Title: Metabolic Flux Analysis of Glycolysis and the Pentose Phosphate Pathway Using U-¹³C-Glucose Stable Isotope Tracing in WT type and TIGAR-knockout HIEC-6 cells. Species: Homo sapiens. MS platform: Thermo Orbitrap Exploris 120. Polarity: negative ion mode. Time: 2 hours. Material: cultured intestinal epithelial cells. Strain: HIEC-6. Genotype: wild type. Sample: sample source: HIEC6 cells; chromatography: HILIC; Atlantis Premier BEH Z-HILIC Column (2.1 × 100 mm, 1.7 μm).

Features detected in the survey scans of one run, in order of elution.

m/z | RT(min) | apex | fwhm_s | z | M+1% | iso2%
740.003 | 4.17 | 9.3e5 | 16 | - | - | -
862.003 | 4.17 | 7.6e5 | 1 | - | - | -
387.049 | 4.17 | 5.4e5 | 4 | - | - | -
137.759 | 4.17 | 4.4e5 | 3 | - | - | -
973.028 | 4.18 | 1.7e6 | 7 | - | - | -
551.060 | 4.18 | 1.6e6 | 5 | - | - | -
891.025 | 4.18 | 1.3e6 | 5 | - | - | -
96.757 | 4.18 | 5.1e5 | 2 | - | - | -
116.929 | 4.18 | 9.0e5 | 12 | - | - | -
591.025 | 4.18 | 8.0e5 | 8 | - | - | -
387.013 | 4.18 | 1.3e6 | 4 | - | - | -
1015.032 | 4.18 | 4.6e5 | 2 | - | - | -
882.053 | 4.18 | 4.2e5 | 6 | - | - | -
170.044 | 4.18 | 4.2e5 | 5 | - | - | -
575.997 | 4.18 | 4.2e5 | 4 | - | - | -
904.009 | 4.19 | 1.3e6 | 10 | - | - | -
822.006 | 4.19 | 1.1e6 | 7 | - | - | -
509.022 | 4.19 | 1.1e6 | 19 | - | - | -
469.012 | 4.19 | 8.6e5 | 5 | - | - | -
1043.552 | 4.19 | 8.0e5 | 3 | - | - | -
365.031 | 4.19 | 4.1e5 | 4 | - | - | -
117.258 | 4.19 | 4.0e5 | 5 | - | - | -
269.703 | 4.19 | 3.2e5 | 1 | - | - | -
823.007 | 4.20 | 3.4e5 | 5 | - | - | -
973.529 | 4.21 | 8.8e5 | 3 | - | - | -
82.003 | 4.21 | 4.1e5 | 7 | - | - | -
427.019 | 4.21 | 9.3e5 | 13 | - | - | -
944.007 | 4.21 | 7.0e5 | 8 | - | - | -
715.071 | 4.21 | 5.5e5 | 2 | - | - | -
480.000 | 4.22 | 3.9e5 | 3 | - | - | -
482.987 | 4.22 | 7.8e5 | 4 | - | - | -
903.508 | 4.22 | 6.2e5 | 2 | - | - | -
485.003 | 4.22 | 4.8e5 | 7 | - | - | -
387.000 | 4.23 | 3.1e5 | 2 | - | - | -
137.759 | 4.23 | 3.0e5 | 3 | - | - | -
780.001 | 4.23 | 4.6e5 | 4 | - | - | -
141.026 | 4.23 | 4.2e5 | 3 | - | - | -
905.011 | 4.23 | 3.3e5 | 5 | - | - | -
224.027 | 4.23 | 2.5e5 | 3 | - | - | -
410.987 | 4.23 | 9.7e5 | 25 | - | - | -
387.011 | 4.23 | 9.2e5 | 4 | - | - | -
658.000 | 4.23 | 6.0e5 | 9 | - | - | -
116.973 | 4.24 | 1.7e6 | 4 | - | - | -
645.989 | 4.24 | 8.5e5 | 6 | - | - | -
551.068 | 4.24 | 3.3e5 | 1 | - | - | -
987.014 | 4.24 | 3.1e5 | 6 | - | - | -
447.067 | 4.24 | 2.8e5 | 2 | - | - | -
644.991 | 4.24 | 6.7e5 | 11 | - | - | -
562.988 | 4.24 | 6.5e5 | 14 | - | - | -
726.994 | 4.24 | 5.5e5 | 4 | - | - | -
328.984 | 4.24 | 3.4e5 | 4 | - | - | -
96.757 | 4.24 | 2.9e5 | 2 | - | - | -
611.072 | 4.24 | 2.3e5 | 5 | - | - | -
1026.010 | 4.25 | 7.8e5 | 8 | - | - | -
263.013 | 4.25 | 4.7e5 | 7 | - | - | -
1026.512 | 4.25 | 4.4e5 | 4 | - | - | -
527.991 | 4.25 | 2.5e5 | 2 | - | - | -
850.023 | 4.25 | 2.4e5 | 3 | - | - | -
141.130 | 4.25 | 2.1e5 | 4 | - | - | -
480.985 | 4.25 | 1.8e6 | 11 | - | - | -
492.990 | 4.25 | 1.1e6 | 12 | - | - | -
305.036 | 4.25 | 9.4e5 | 7 | - | - | -
567.006 | 4.25 | 7.9e5 | 16 | - | - | -
731.012 | 4.25 | 7.7e5 | 10 | - | - | -
271.070 | 4.25 | 6.6e5 | 2 | - | - | -
305.039 | 4.25 | 3.8e5 | 4 | - | - | -
318.974 | 4.25 | 3.2e5 | 8 | - | - | -
345.015 | 4.26 | 1.0e6 | 13 | - | - | -
727.992 | 4.26 | 6.7e5 | 11 | - | - | -
646.989 | 4.26 | 3.1e5 | 6 | - | - | -
741.005 | 4.26 | 2.5e5 | 6 | - | - | -
563.986 | 4.26 | 1.1e6 | 13 | 1 | 29 | -
649.009 | 4.26 | 8.9e5 | 12 | - | - | -
135.030 | 4.26 | 2.1e5 | 4 | - | - | -
143.023 | 4.26 | 2.0e5 | 3 | - | - | -
551.060 | 4.27 | 4.3e5 | 5 | - | - | -
808.998 | 4.27 | 2.9e5 | 3 | - | - | -
1003.052 | 4.27 | 2.6e5 | 2 | - | - | -
400.984 | 4.27 | 2.0e5 | 8 | - | - | -
809.996 | 4.27 | 4.3e5 | 4 | - | - | -
235.979 | 4.27 | 2.0e5 | 3 | - | - | -
235.970 | 4.27 | 1.8e5 | 2 | - | - | -
862.004 | 4.28 | 7.5e5 | 2 | - | - | -
944.508 | 4.28 | 5.2e5 | 5 | - | - | -
955.988 | 4.28 | 4.5e5 | 3 | - | - | -
862.506 | 4.28 | 3.2e5 | 2 | - | - | -
915.488 | 4.28 | 3.0e5 | 5 | - | - | -
728.992 | 4.28 | 2.4e5 | 4 | - | - | -
398.982 | 4.28 | 8.3e5 | 14 | - | - | -
895.018 | 4.28 | 2.8e5 | 9 | - | - | -
223.028 | 4.29 | 5.4e5 | 3 | - | - | -
996.990 | 4.29 | 4.4e5 | 5 | - | - | -
211.076 | 4.29 | 4.3e5 | 3 | - | - | -
792.483 | 4.29 | 3.0e5 | 2 | - | - | -
915.960 | 4.29 | 2.3e5 | 8 | - | - | -
1009.973 | 4.29 | 2.0e5 | 2 | - | - | -
997.491 | 4.29 | 1.9e5 | 5 | - | - | -
317.977 | 4.29 | 1.5e6 | 17 | - | - | -
316.979 | 4.29 | 6.6e5 | 14 | - | - | -
191.984 | 4.29 | 5.0e5 | 5 | - | - | -
650.013 | 4.29 | 2.0e5 | 6 | - | - | -
142.023 | 4.29 | 1.8e5 | 2 | - | - | -
780.503 | 4.29 | 1.8e5 | 5 | - | - | -
164.039 | 4.30 | 1.6e6 | 1 | - | - | -
283.029 | 4.30 | 4.7e5 | 12 | - | - | -
400.977 | 4.30 | 3.5e5 | 5 | - | - | -
732.016 | 4.30 | 2.2e5 | 5 | - | - | -
873.985 | 4.31 | 6.0e5 | 8 | - | - | -
1037.990 | 4.31 | 3.5e5 | 3 | - | - | -
179.056 | 4.31 | 3.0e5 | 3 | - | - | -
659.001 | 4.31 | 2.0e5 | 4 | - | - | -
70.338 | 4.31 | 1.7e6 | 2 | - | - | -
423.112 | 4.31 | 1.6e6 | 3 | 1 | 22 | -
832.983 | 4.31 | 6.7e5 | 7 | 2 | 67 | -
127.001 | 4.31 | 4.3e5 | 8 | - | - | -
483.133 | 4.31 | 3.1e5 | 3 | - | - | -
505.115 | 4.31 | 2.8e5 | 3 | - | - | -
1009.471 | 4.31 | 1.7e5 | 5 | - | - | -
1008.969 | 4.32 | 5.2e5 | 10 | - | - | -
914.986 | 4.32 | 5.1e5 | 2 | - | - | -
967.968 | 4.32 | 4.1e5 | 2 | - | - | -
387.042 | 4.32 | 3.3e5 | 3 | - | - | -
751.482 | 4.32 | 2.3e5 | 6 | - | - | -
387.011 | 4.32 | 4.0e5 | 5 | - | - | -
956.489 | 4.32 | 2.7e5 | 5 | - | - | -
792.984 | 4.32 | 1.9e5 | 3 | - | - | -
860.995 | 4.32 | 2.0e5 | 10 | - | - | -
865.029 | 4.33 | 2.2e5 | 3 | - | - | -
968.470 | 4.33 | 1.9e5 | 6 | - | - | -
791.982 | 4.33 | 6.1e5 | 7 | - | - | -
902.066 | 4.33 | 3.6e5 | 5 | - | - | -
750.980 | 4.34 | 3.6e5 | 7 | - | - | -
709.979 | 4.34 | 2.8e5 | 8 | - | - | -
821.067 | 4.34 | 1.8e5 | 4 | - | - | -
492.051 | 4.35 | 9.5e5 | 7 | 1 | 18 | -
236.977 | 4.35 | 4.5e5 | 18 | 1 | 28 | -
403.000 | 4.35 | 2.3e5 | 7 | - | - | -
984.069 | 4.35 | 2.2e5 | 5 | - | - | -
813.015 | 4.35 | 4.8e5 | 10 | - | - | -
874.486 | 4.35 | 2.3e5 | 5 | - | - | -
926.967 | 4.36 | 4.7e5 | 11 | - | - | -
762.961 | 4.36 | 3.1e5 | 10 | - | - | -
235.979 | 4.36 | 2.4e5 | 11 | 1 | 28 | 52
739.064 | 4.36 | 2.1e5 | 6 | - | - | -
778.992 | 4.36 | 1.9e5 | 12 | - | - | -
574.054 | 4.36 | 8.2e5 | 7 | - | - | -
248.038 | 4.36 | 1.7e5 | 6 | - | - | -
410.048 | 4.37 | 7.8e5 | 6 | 1 | 12 | -
820.063 | 4.37 | 5.7e5 | 5 | - | - | -
247.045 | 4.37 | 2.4e5 | 8 | - | - | -
783.026 | 4.37 | 2.0e5 | 7 | - | - | -
656.057 | 4.37 | 8.9e5 | 6 | 1 | 21 | -
738.060 | 4.37 | 8.0e5 | 6 | - | - | -
328.045 | 4.37 | 4.0e5 | 7 | - | - | -
885.965 | 4.37 | 2.9e5 | 7 | - | - | -
100.040 | 4.37 | 2.8e5 | 8 | - | - | -
166.034 | 4.37 | 2.1e5 | 5 | - | - | -
119.017 | 4.38 | 5.8e5 | 3 | - | - | -
575.058 | 4.38 | 1.9e5 | 4 | - | - | -
190.986 | 4.38 | 2.4e5 | 13 | - | - | -
116.972 | 4.39 | 6.9e5 | 4 | - | - | -
143.991 | 4.39 | 2.6e5 | 6 | - | - | -
141.020 | 4.40 | 7.3e5 | 5 | - | - | -
191.984 | 4.40 | 6.4e5 | 11 | - | - | -
223.028 | 4.40 | 6.0e5 | 6 | - | - | -
844.964 | 4.40 | 4.1e5 | 9 | - | - | -
803.962 | 4.40 | 2.8e5 | 2 | - | - | -
218.958 | 4.40 | 2.6e5 | 12 | - | - | -
74.025 | 4.40 | 3.7e5 | 1 | - | - | -
750.955 | 4.40 | 1.8e5 | 5 | - | - | -
216.099 | 4.41 | 3.1e5 | 4 | - | - | -
118.051 | 4.41 | 1.5e6 | 3 | - | - | -
158.939 | 4.41 | 8.1e5 | 5 | - | - | -
696.989 | 4.41 | 2.2e5 | 9 | - | - | -
119.017 | 4.42 | 8.5e5 | 2 | 1 | 7 | 5
305.079 | 4.42 | 1.8e5 | 6 | - | - | -
335.148 | 4.43 | 2.5e5 | 8 | 1 | 28 | -
236.971 | 4.43 | 1.5e6 | 13 | 1 | 7 | 16
201.026 | 4.43 | 9.7e5 | 16 | - | - | -
88.040 | 4.43 | 4.5e5 | 4 | - | - | -
833.957 | 4.43 | 2.5e5 | 7 | - | - | -
751.954 | 4.43 | 2.3e5 | 11 | - | - | -
668.952 | 4.43 | 1.9e5 | 10 | - | - | -
74.025 | 4.44 | 6.3e5 | 2 | - | - | -
290.088 | 4.44 | 5.2e5 | 6 | - | - | -
85.029 | 4.44 | 1.7e5 | 6 | - | - | -
298.130 | 4.46 | 2.0e5 | 7 | - | - | -
127.051 | 4.46 | 3.4e5 | 2 | - | - | -
196.994 | 4.46 | 3.1e5 | 2 | - | - | -
320.034 | 4.46 | 4.7e5 | 2 | 1 | 11 | -
208.119 | 4.46 | 2.7e5 | 5 | - | - | -
238.031 | 4.46 | 2.6e5 | 2 | - | - | -
754.010 | 4.46 | 2.6e5 | 2 | 1 | 20 | -
672.007 | 4.46 | 2.5e5 | 2 | - | - | -
119.017 | 4.47 | 9.8e5 | 2 | - | - | -
221.031 | 4.47 | 6.9e5 | 5 | - | - | -
195.051 | 4.47 | 6.3e5 | 1 | - | - | -
402.037 | 4.47 | 4.7e5 | 2 | - | - | -
566.043 | 4.47 | 3.6e5 | 2 | 1 | 14 | -
484.040 | 4.47 | 3.2e5 | 2 | 1 | 16 | -
